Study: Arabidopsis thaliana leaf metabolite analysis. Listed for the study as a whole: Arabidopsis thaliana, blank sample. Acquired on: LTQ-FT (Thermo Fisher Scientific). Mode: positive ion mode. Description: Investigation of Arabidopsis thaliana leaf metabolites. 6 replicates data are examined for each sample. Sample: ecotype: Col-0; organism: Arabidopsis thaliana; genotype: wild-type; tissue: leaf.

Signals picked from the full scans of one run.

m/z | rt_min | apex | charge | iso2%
381.072 | 6.02 | 8.5e3 | - | -
723.195 | 6.04 | 9.9e3 | - | -
786.182 | 6.05 | 3.8e4 | - | -
361.147 | 6.05 | 4.5e3 | - | -
249.206 | 6.07 | 2.6e4 | - | -
739.159 | 6.07 | 1.4e4 | - | -
236.184 | 6.07 | 1.4e4 | - | -
308.002 | 6.10 | 2.2e4 | - | -
365.099 | 6.10 | 4.1e3 | - | -
381.084 | 6.12 | 1.2e4 | - | -
427.076 | 6.12 | 9.8e3 | - | -
1125.683 | 6.15 | 2.2e4 | - | -
249.207 | 6.15 | 7.3e3 | - | -
311.995 | 6.16 | 1.3e4 | - | -
607.265 | 6.16 | 8.5e3 | - | -
379.039 | 6.21 | 9.2e3 | - | -
247.042 | 6.21 | 8.8e3 | - | -
236.184 | 6.24 | 2.0e4 | - | -
377.042 | 6.24 | 1.0e4 | - | -
560.079 | 6.25 | 3.4e4 | - | -
811.920 | 6.25 | 8.2e3 | - | -
440.097 | 6.27 | 1.9e4 | - | -
244.093 | 6.29 | 1.6e4 | - | -
609.263 | 6.29 | 5.6e3 | - | -
610.284 | 6.35 | 3.3e4 | - | -
380.032 | 6.35 | 2.0e4 | - | -
1118.723 | 6.35 | 1.9e4 | - | -
376.041 | 6.35 | 1.2e4 | - | -
585.109 | 6.41 | 3.4e4 | - | -
276.003 | 6.41 | 2.3e4 | - | -
913.064 | 6.44 | 3.3e4 | - | -
396.055 | 6.45 | 2.0e4 | - | -
897.088 | 6.45 | 2.0e4 | - | -
249.207 | 6.45 | 1.1e4 | - | -
613.159 | 6.48 | 3.5e4 | - | -
249.206 | 6.48 | 3.4e4 | - | -
307.083 | 6.48 | 2.0e4 | - | -
236.184 | 6.51 | 2.1e4 | - | -
1028.938 | 6.51 | 1.3e4 | - | -
311.995 | 6.54 | 2.2e4 | - | -
610.295 | 6.56 | 5.6e3 | - | -
380.032 | 6.60 | 2.5e4 | - | -
236.184 | 6.62 | 2.6e4 | - | -
379.038 | 6.65 | 1.2e4 | - | -
311.001 | 6.67 | 1.0e4 | - | -
249.206 | 6.68 | 2.0e4 | - | -
376.042 | 6.71 | 1.5e4 | - | -
321.962 | 6.77 | 1.0e4 | - | -
441.019 | 6.79 | 1.2e4 | - | -
611.287 | 6.79 | 5.5e3 | - | -
348.024 | 6.80 | 1.1e4 | - | -
249.206 | 6.86 | 2.4e4 | - | -
307.083 | 6.86 | 6.4e3 | - | -
306.997 | 6.88 | 1.7e4 | - | -
1123.623 | 6.90 | 9.6e3 | - | -
378.028 | 6.91 | 5.2e3 | - | -
236.184 | 6.96 | 1.9e4 | - | -
310.000 | 6.99 | 1.4e4 | - | -
376.031 | 6.99 | 6.6e3 | - | -
818.411 | 7.03 | 1.0e4 | - | -
379.038 | 7.07 | 1.3e4 | - | -
309.004 | 7.08 | 1.3e4 | - | -
307.996 | 7.08 | 5.8e3 | - | -
249.207 | 7.10 | 1.7e4 | - | -
306.999 | 7.10 | 9.9e3 | - | -
271.188 | 7.13 | 7.1e3 | - | -
810.887 | 7.14 | 6.9e3 | - | -
311.995 | 7.16 | 2.1e4 | - | -
811.918 | 7.19 | 1.6e4 | - | -
818.410 | 7.19 | 1.1e4 | - | -
249.206 | 7.23 | 2.4e4 | - | -
366.097 | 7.23 | 5.3e3 | - | -
1147.757 | 7.25 | 1.0e4 | - | -
611.287 | 7.26 | 8.3e3 | - | -
609.264 | 7.31 | 7.7e3 | - | -
249.206 | 7.33 | 2.4e4 | - | -
308.004 | 7.34 | 7.9e3 | - | -
1126.688 | 7.36 | 7.4e3 | - | -
249.206 | 7.39 | 1.9e4 | - | -
348.024 | 7.39 | 8.4e3 | - | -
293.008 | 7.39 | 8.0e3 | - | -
609.292 | 7.42 | 9.2e3 | - | -
309.004 | 7.43 | 1.1e4 | - | -
311.001 | 7.45 | 8.4e3 | - | -
236.185 | 7.45 | 5.9e3 | - | -
249.206 | 7.50 | 1.8e4 | - | -
1141.656 | 7.50 | 8.3e3 | - | -
953.429 | 7.51 | 1.0e4 | - | -
810.386 | 7.51 | 8.0e3 | - | -
293.008 | 7.54 | 8.7e3 | - | -
1146.753 | 7.56 | 1.0e4 | - | -
249.206 | 7.57 | 1.8e4 | - | -
311.997 | 7.62 | 1.0e4 | - | -
810.887 | 7.65 | 4.4e3 | - | -
441.019 | 7.67 | 8.6e3 | - | -
307.996 | 7.71 | 7.1e3 | - | -
235.178 | 7.73 | 1.2e4 | - | -
321.962 | 7.77 | 1.0e4 | - | -
378.028 | 7.77 | 4.7e3 | - | -
249.206 | 7.79 | 2.2e4 | - | -
235.184 | 7.81 | 5.6e3 | - | -
1126.690 | 7.82 | 7.7e3 | - | -
307.996 | 7.88 | 5.2e3 | - | -
348.024 | 7.90 | 8.6e3 | - | -
611.287 | 7.96 | 8.4e3 | - | -
378.039 | 7.98 | 9.0e3 | - | -
306.997 | 7.99 | 8.4e3 | - | -
1124.626 | 8.01 | 4.8e3 | - | -
249.202 | 8.01 | 4.0e3 | - | -
249.206 | 8.08 | 1.9e4 | - | -
309.004 | 8.10 | 1.0e4 | - | -
378.029 | 8.15 | 3.4e3 | - | -
1120.729 | 8.16 | 7.1e3 | - | -
249.207 | 8.18 | 1.7e4 | - | -
378.038 | 8.18 | 9.2e3 | - | -
1139.596 | 8.19 | 3.9e3 | - | -
1140.654 | 8.21 | 2.7e4 | - | -
540.611 | 8.21 | 6.0e3 | - | -
1120.727 | 8.25 | 6.7e3 | - | -
376.041 | 8.27 | 9.9e3 | - | -
271.188 | 8.32 | 1.2e4 | - | -
1141.657 | 8.32 | 1.1e4 | - | -
249.206 | 8.36 | 1.8e4 | - | -
311.995 | 8.38 | 1.9e4 | - | -
307.996 | 8.44 | 6.8e3 | - | -
1124.625 | 8.44 | 5.8e3 | - | -
810.888 | 8.46 | 5.3e3 | - | -
236.184 | 8.47 | 1.6e4 | - | -
376.030 | 8.47 | 4.3e3 | - | -
1126.688 | 8.49 | 6.1e3 | - | -
611.287 | 8.52 | 7.0e3 | - | -
1120.728 | 8.56 | 5.2e3 | - | -
249.206 | 8.61 | 2.2e4 | - | -
235.177 | 8.61 | 1.2e4 | - | -
309.993 | 8.64 | 5.7e3 | - | -
308.001 | 8.67 | 3.5e4 | - | -
271.188 | 8.69 | 1.1e4 | - | -
236.183 | 8.73 | 1.7e4 | - | -
311.001 | 8.73 | 5.4e3 | - | -
307.995 | 8.75 | 5.2e3 | - | -
1126.687 | 8.76 | 1.0e4 | - | -
376.031 | 8.76 | 4.1e3 | - | -
818.413 | 8.78 | 5.8e3 | - | -
540.613 | 8.80 | 6.3e3 | - | -
377.041 | 8.81 | 1.2e4 | - | -
425.105 | 8.81 | 6.3e3 | - | -
424.106 | 8.86 | 4.5e3 | - | -
376.042 | 8.91 | 9.4e3 | - | -
953.430 | 8.91 | 9.3e3 | - | -
271.189 | 8.91 | 4.9e3 | - | -
441.066 | 8.92 | 1.1e4 | - | -
424.040 | 8.92 | 6.7e3 | - | -
1146.755 | 8.92 | 6.2e3 | - | -
309.004 | 8.94 | 8.0e3 | - | -
311.995 | 8.98 | 1.8e4 | - | -
236.184 | 8.98 | 1.7e4 | - | -
609.263 | 9.03 | 6.2e3 | - | -
810.387 | 9.05 | 6.9e3 | - | -
249.206 | 9.07 | 2.3e4 | - | -
348.073 | 9.07 | 1.3e4 | - | -
1141.658 | 9.09 | 1.3e4 | - | -
377.041 | 9.11 | 1.2e4 | - | -
611.287 | 9.11 | 1.1e4 | - | -
249.206 | 9.14 | 1.9e4 | - | -
376.031 | 9.18 | 5.0e3 | - | -
610.293 | 9.26 | 5.8e3 | - | -
1120.728 | 9.28 | 1.0e4 | - | -
249.206 | 9.29 | 1.9e4 | - | -
1126.687 | 9.31 | 1.0e4 | - | -
235.182 | 9.32 | 1.9e4 | - | -
311.001 | 9.35 | 9.1e3 | - | -
540.612 | 9.37 | 7.8e3 | - | -
309.004 | 9.37 | 6.4e3 | - | -
424.092 | 9.37 | 5.5e3 | - | -
378.028 | 9.45 | 4.9e3 | - | -
1123.623 | 9.46 | 1.0e4 | 1 | -
517.029 | 9.48 | 1.8e4 | - | -
377.041 | 9.48 | 1.2e4 | - | -
249.206 | 9.49 | 1.9e4 | - | -
476.002 | 9.52 | 2.1e4 | - | -
897.087 | 9.54 | 2.7e4 | - | -
491.975 | 9.54 | 1.9e4 | - | -
928.015 | 9.54 | 1.8e4 | - | -
861.150 | 9.55 | 3.1e4 | - | -
899.063 | 9.55 | 2.1e4 | - | -
929.022 | 9.55 | 2.0e4 | - | -
380.081 | 9.55 | 1.6e4 | - | -
378.039 | 9.55 | 8.5e3 | - | -
913.049 | 9.57 | 3.6e4 | - | -
1118.722 | 9.57 | 3.3e4 | - | -
502.116 | 9.57 | 2.5e4 | - | -
817.129 | 9.57 | 2.3e4 | - | -
236.184 | 9.57 | 2.0e4 | - | -
311.995 | 9.57 | 1.9e4 | - | -
276.003 | 9.57 | 1.3e4 | - | -
482.020 | 9.57 | 1.2e4 | - | -
946.051 | 9.58 | 3.4e4 | - | -
930.077 | 9.58 | 3.3e4 | - | -
1028.940 | 9.58 | 2.0e4 | 2 | -
953.421 | 9.58 | 1.6e4 | - | -
